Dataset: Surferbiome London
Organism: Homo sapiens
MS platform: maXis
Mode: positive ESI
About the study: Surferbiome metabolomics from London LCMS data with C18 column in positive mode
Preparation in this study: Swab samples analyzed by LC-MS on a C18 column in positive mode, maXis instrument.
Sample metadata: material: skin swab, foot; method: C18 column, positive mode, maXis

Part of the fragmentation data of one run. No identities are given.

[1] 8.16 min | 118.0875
  117.0703/188
  117.9560/138
  117.9841/141
  118.0874/1000
  118.1245/143

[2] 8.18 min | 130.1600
  88.0009/52
  97.0091/28
  97.9532/27
  99.8908/9
  102.8972/34
  106.0117/41
  109.0106/33
  111.0174/34
  111.1358/40
  112.9116/41
  120.0246/39
  123.9125/34
  124.9658/30
  126.9696/23
  130.1602/1000

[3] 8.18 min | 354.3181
  97.0522/279
  98.1087/201
  99.0640/380
  112.0640/240
  113.0776/268
  125.1348/291
  147.1154/235
  150.1593/240
  181.1901/385
  199.1572/262
  205.1632/324
  225.1070/335
  235.0843/307
  257.2318/296
  283.9792/430
  289.2494/318
  297.1598/229
  310.3556/291
  313.2899/899
  314.2937/285
  327.0152/291
  331.3009/732
  332.2906/218
  332.3190/268
  333.1150/229
  333.3182/296
  352.2260/307
  354.3191/1000

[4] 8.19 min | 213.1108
  149.0579/688
  150.0610/760
  151.0620/510
  169.0878/531
  172.9848/135
  187.1546/584
  191.8778/396
  195.1325/667
  213.1133/1000

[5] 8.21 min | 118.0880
  93.0735/20
  118.0876/1000

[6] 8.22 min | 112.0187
  88.0024/400
  89.0053/472
  97.0074/411
  98.0026/150
  98.9633/395
  99.0088/333
  99.9764/44
  100.0135/1000
  100.0400/122
  110.0164/461
  110.0907/133

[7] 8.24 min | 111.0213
  84.9932/518
  88.0066/693
  91.0100/298
  97.0132/1000
  98.0104/544
  100.0172/640
  101.0128/474
  109.0212/456
  111.0229/570

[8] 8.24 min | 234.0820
  91.0821/95
  95.0865/159
  101.9298/16
  106.0651/69
  113.1294/45
  115.9676/170
  122.1027/151
  129.9594/159
  135.0944/64
  138.8961/122
  156.9923/278
  172.1156/119
  178.0944/135
  180.1030/98
  206.1071/146
  214.2307/106
  218.2001/148
  234.0831/1000

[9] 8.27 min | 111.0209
  87.0041/527
  88.0063/1000
  97.0130/349
  98.0082/521
  100.0222/555
  101.0108/473
  101.9415/363
  103.9423/267
  106.0197/390
  107.0148/493
  107.1073/192
  109.0146/363
  111.0173/493

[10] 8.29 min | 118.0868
  76.9407/128
  99.0420/234
  118.0879/1000

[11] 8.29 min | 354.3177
  95.0299/212
  101.0482/200
  113.0813/314
  127.0945/255
  141.1113/173
  145.1087/153
  147.0861/278
  153.1603/220
  160.1538/180
  202.0794/165
  209.0821/192
  210.0000/157
  219.0369/227
  226.9655/204
  248.1374/188
  260.2690/247
  285.2497/188
  285.2765/173
  289.2522/169
  295.2945/173
  312.1365/165
  318.1993/165
  324.0520/274
  329.2831/247
  331.3042/1000
  332.1970/231
  335.0545/161
  354.3192/643

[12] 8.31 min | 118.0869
  77.0053/34
  91.0534/110
  107.0271/223
  118.0867/1000

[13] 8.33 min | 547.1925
  81.0392/67
  156.9873/60
  181.9424/53
  200.1230/58
  215.1648/59
  222.9881/63
  231.1171/61
  233.0782/201
  234.0813/87
  235.0960/49
  243.1464/61
  250.1078/67
  270.7144/57
  281.1351/50
  298.3423/55
  307.1640/54
  323.1902/60
  335.1783/59
  337.1056/1000
  338.1086/350
  339.1046/94
  371.1567/51
  371.1950/56
  499.9933/72
  527.7263/58
  539.9109/69
  545.3473/53
  545.3798/55

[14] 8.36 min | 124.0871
  106.0748/121
  115.9691/194
  124.0863/1000

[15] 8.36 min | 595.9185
  89.0611/807
  179.0791/688
  183.2153/731
  199.1173/699
  214.1452/613
  232.1455/850
  252.1552/720
  279.1584/624
  282.1856/688
  292.7344/570
  295.0483/764
  296.1933/796
  310.3033/1000
  315.2485/602
  327.3327/1000
  337.1040/925
  338.1066/936
  338.3333/602
  354.2648/591
  381.2850/807
  385.3599/677
  408.3014/709
  518.3966/624
  553.1967/634
  585.4371/817
  593.4503/667
  593.9602/613
  595.9104/936

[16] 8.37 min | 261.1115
  109.1473/62
  116.9710/78
  146.8258/57
  150.0956/115
  179.9928/23
  183.1374/87
  202.1357/87
  219.8848/89
  228.1678/91
  243.1337/117
  254.8550/115
  261.1089/1000

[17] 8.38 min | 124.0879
  90.9167/209
  97.0774/103
  124.0889/1000

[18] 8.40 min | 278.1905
  106.0704/159
  109.1019/219
  117.0681/155
  121.1028/291
  140.0815/227
  164.9772/96
  177.9694/211
  178.0807/434
  179.0849/151
  190.0866/108
  191.0818/502
  203.0833/247
  204.0967/235
  204.8870/131
  205.1033/195
  206.1123/299
  208.0174/187
  218.1085/187
  220.1183/271
  220.8680/187
  221.1281/215
  233.1360/147
  234.1311/143
  235.0872/207
  260.2213/100
  260.8566/195
  276.1713/120
  278.1916/1000

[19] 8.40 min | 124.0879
  123.0818/78
  123.0973/248
  123.8903/130
  123.9722/213
  124.0401/261
  124.0876/1000
  124.1139/244

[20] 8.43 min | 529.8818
  89.0583/733
  92.9928/640
  117.0896/933
  119.9571/600
  133.0855/1000
  164.9109/733
  183.2213/787
  229.0400/560
  233.0800/547
  237.1093/573
  249.1221/560
  251.1251/533
  252.9900/947
  261.1618/653
  273.9559/613
  276.1615/933
  278.0112/600
  323.2551/613
  337.1038/613
  337.1361/813
  339.1136/547
  388.7361/894
  468.0766/707
  477.2516/787
  487.2087/653
  518.8826/907
  521.3624/586
  522.3433/773

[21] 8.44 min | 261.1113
  143.1422/19
  191.1648/43
  209.8876/19
  230.8602/49
  238.0034/118
  243.1184/21
  244.1112/124
  245.1870/107
  257.7097/54
  259.2501/132
  261.1128/1000

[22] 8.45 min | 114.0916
  96.0850/289
  114.0913/1000

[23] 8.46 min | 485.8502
  109.0996/387
  133.0843/605
  149.9422/355
  151.0909/484
  173.0837/363
  205.0849/532
  210.1095/444
  211.2376/355
  222.1516/581
  232.1123/581
  239.2379/524
  243.1556/492
  253.1538/347
  254.1431/661
  319.0934/427
  331.2193/468
  337.0952/387
  340.2082/782
  372.2143/419
  385.1924/387
  405.3427/347
  429.0359/347
  436.1638/645
  449.1412/355
  466.8678/395
  467.2974/387
  470.3405/460
  477.8357/1000

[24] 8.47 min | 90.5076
  88.0043/1000

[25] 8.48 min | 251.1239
  117.9620/364
  235.1933/301
  237.1117/133
  251.1217/1000

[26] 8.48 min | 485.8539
  85.0972/671
  117.0527/671
  153.9928/683
  191.0712/695
  199.1341/622
  210.1122/792
  226.9832/488
  233.0833/744
  250.1547/549
  252.8406/573
  261.1128/463
  262.1288/561
  297.3164/683
  331.0635/524
  335.0396/598
  358.2699/768
  402.2466/1000
  425.2271/720
  431.1834/683
  453.3636/695
  462.9841/671
  463.8784/598
  465.4253/829
  473.2719/671
  476.3950/610
  477.3369/732
  481.2320/439
  484.3459/585

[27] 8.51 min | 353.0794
  97.0502/436
  105.0335/943
  113.0805/524
  115.0784/395
  141.0949/314
  147.0839/298
  151.0985/452
  167.1057/436
  175.1352/323
  183.9727/363
  191.0827/500
  195.1379/444
  205.0833/436
  219.9708/379
  230.1453/363
  255.0714/387
  295.1515/347
  312.3266/500
  313.2898/355
  313.3286/541
  331.3132/452
  333.2090/468
  333.6882/298
  335.2406/379
  337.2197/419
  351.1186/371
  351.2190/1000
  351.3160/492

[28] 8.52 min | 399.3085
  123.1193/209
  132.1071/233
  161.1366/296
  166.0487/178
  199.0757/138
  206.0952/146
  234.2224/253
  240.2602/217
  243.7825/51
  286.1404/107
  331.8606/95
  337.1103/162
  338.3305/202
  353.2450/123
  356.1277/47
  357.2690/150
  394.0371/79
  397.1606/174
  397.3032/217
  397.3276/170
  397.3983/190
  399.3076/1000

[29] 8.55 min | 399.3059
  115.9652/344
  199.0787/289
  209.1343/242
  246.0194/477
  257.1011/297
  291.7702/438
  296.2832/305
  311.3089/250
  335.1608/78
  338.3600/141
  339.3333/445
  353.1743/297
  357.8293/328
  363.1852/375
  379.3673/492
  396.2147/258
  397.2203/609
  397.3034/555
  397.3511/203
  399.3098/1000

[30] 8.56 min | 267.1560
  112.1123/192
  118.8578/160
  194.1118/24
  202.1588/168
  205.0833/120
  209.1141/232
  230.1573/208
  234.1280/136
  243.0103/164
  249.1376/160
  249.1690/180
  249.1941/108
  267.1587/1000

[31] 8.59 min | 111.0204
  97.0108/557
  98.9134/696
  98.9608/620
  100.0435/253
  100.1151/241
  101.0241/266
  106.0134/1000
  108.9003/393
  109.0203/759
  111.0197/671

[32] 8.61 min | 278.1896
  105.0722/159
  117.0671/199
  155.0826/67
  160.0330/169
  179.0792/102
  191.0902/175
  193.0953/108
  204.0877/108
  205.1086/188
  207.1091/140
  217.1081/97
  218.1242/177
  221.1187/124
  222.0949/185
  233.1340/110
  233.1583/116
  234.1393/126
  237.1822/113
  242.8456/134
  246.8894/59
  253.1126/148
  256.0687/108
  278.1916/1000

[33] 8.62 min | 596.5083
  97.0696/593
  108.0907/436
  175.1269/336
  190.8955/329
  221.2251/386
  233.0844/550
  245.0780/493
  251.1336/371
  252.1237/457
  253.1442/421
  270.0081/500
  281.1517/329
  283.1496/450
  284.1326/336
  309.3256/371
  310.3160/507
  311.3069/443
  321.2381/336
  323.3186/364
  337.1057/1000
  338.0995/529
  341.3604/322
  358.1330/479
  384.9309/329
  406.9971/386
  534.9749/371
  579.4887/371
  593.6027/371

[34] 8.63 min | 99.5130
  92.9429/815
  97.0129/1000
  98.0081/963

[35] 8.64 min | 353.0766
  99.0421/593
  114.0931/758
  131.0831/703
  137.0976/461
  145.9625/670
  165.0894/626
  191.9684/439
  194.8546/527
  229.1481/549
  235.1480/450
  288.9380/428
  293.1262/517
  296.1185/363
  296.2964/494
  312.9977/539
  321.2101/461
  329.1608/483
  331.2993/505
  333.2094/692
  336.2274/396
  337.3401/406
  341.6915/505
  350.0650/539
  351.1362/659
  351.1735/494
  351.2145/1000
  351.2627/539
  353.0769/725

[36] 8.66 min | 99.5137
  88.0066/721
  89.0052/698
  97.0088/1000
  98.0064/860

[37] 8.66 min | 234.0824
  100.1135/593
  159.9707/500
  188.9375/1000
  191.8946/732
  219.1641/372
  231.7802/442
  234.0829/640

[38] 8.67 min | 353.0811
  85.1049/646
  123.1195/469
  164.9009/406
  175.0093/208
  176.0839/500
  213.1611/605
  225.1132/427
  230.1397/573
  259.2222/406
  321.2144/469
  331.8793/479
  333.1988/667
  338.2690/438
  349.0216/250
  351.1081/719
  351.1850/1000
  351.2167/385
  351.2720/62
  351.3316/354

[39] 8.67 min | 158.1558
  97.0666/573
  102.0955/555
  114.1317/673
  121.9664/500
  141.0921/1000

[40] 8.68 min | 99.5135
  88.0033/849
  89.0277/425
  97.0082/1000

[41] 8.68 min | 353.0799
  95.0825/224
  161.1369/261
  184.1024/216
  211.2123/54
  223.1015/133
  230.1397/137
  233.0711/108
  233.1258/195
  239.1987/191
  272.9832/237
  299.1474/50
  309.2257/220
  333.2155/257
  334.3064/237
  335.2266/129
  335.3212/224
  351.1564/261
  351.2036/1000
  351.3352/187
  353.0817/353

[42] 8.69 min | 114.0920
  95.0457/214
  96.0795/318
  104.9562/283
  114.0925/1000

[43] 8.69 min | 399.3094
  99.0423/135
  163.1899/17
  175.0013/115
  338.0970/160
  338.1299/70
  339.1579/126
  339.2128/143
  353.2550/115
  355.8245/101
  355.9857/110
  363.2536/191
  365.1936/146
  370.9854/143
  375.9411/98
  377.9905/17
  381.3099/84
  381.3798/67
  383.1909/115
  397.2009/65
  397.2920/65
  399.3078/1000

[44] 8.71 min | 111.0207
  79.0014/859
  89.0057/953
  100.0118/659
  100.0476/282
  107.0188/1000
  109.0374/177
  111.0183/694

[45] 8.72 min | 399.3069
  86.0942/286
  97.0677/208
  100.0417/229
  111.0434/307
  139.0785/225
  139.8555/190
  157.0471/242
  212.2444/177
  215.0221/251
  233.0736/212
  267.0214/186
  277.1432/199
  279.0161/195
  321.9265/212
  333.1761/195
  333.8223/125
  336.8364/234
  352.8413/212
  358.1673/165
  359.8246/156
  360.9567/130
  365.2256/221
  369.1796/212
  381.3362/221
  383.3340/139
  394.8738/199
  397.2822/195
  399.3105/1000

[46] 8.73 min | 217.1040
  138.9589/304
  175.9540/201
  194.9655/180
  197.0695/31
  217.1020/1000

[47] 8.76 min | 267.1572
  97.0991/170
  98.9867/161
  106.9448/87
  111.0769/187
  115.9800/167
  189.1339/141
  195.1210/199
  207.1408/228
  233.0948/215
  249.0998/170
  249.1567/135
  250.1425/132
  251.1244/129
  267.1566/1000

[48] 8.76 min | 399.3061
  89.0575/163
  115.9671/151
  149.0576/166
  189.1721/100
  190.8957/88
  202.9932/169
  203.0726/198
  208.9155/144
  223.1365/88
  242.8459/103
  243.1774/94
  268.8207/144
  295.1853/213
  299.1638/172
  303.0340/157
  311.1820/169
  327.8096/166
  339.1716/188
  339.9079/160
  340.8027/248
  351.8450/110
  354.2579/163
  355.9510/182
  359.8358/132
  361.0132/166
  361.8182/135
  397.2870/188
  399.3090/1000

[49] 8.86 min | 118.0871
  117.9624/99
  118.0876/1000
  118.1236/93
  118.1546/122

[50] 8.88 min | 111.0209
  88.0047/702
  89.0037/1000
  97.0051/579
  98.0101/614
  98.9630/500
  100.0158/623
  106.0115/324
  109.0194/833

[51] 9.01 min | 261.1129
  85.1032/64
  90.9760/55
  110.1033/9
  133.0644/53
  159.1223/82
  166.0928/102
  176.1211/95
  183.1008/82
  185.1264/23
  197.2128/9
  222.7665/76
  225.1524/76
  237.2723/60
  239.9007/88
  243.1197/67
  243.9169/55
  261.1135/1000
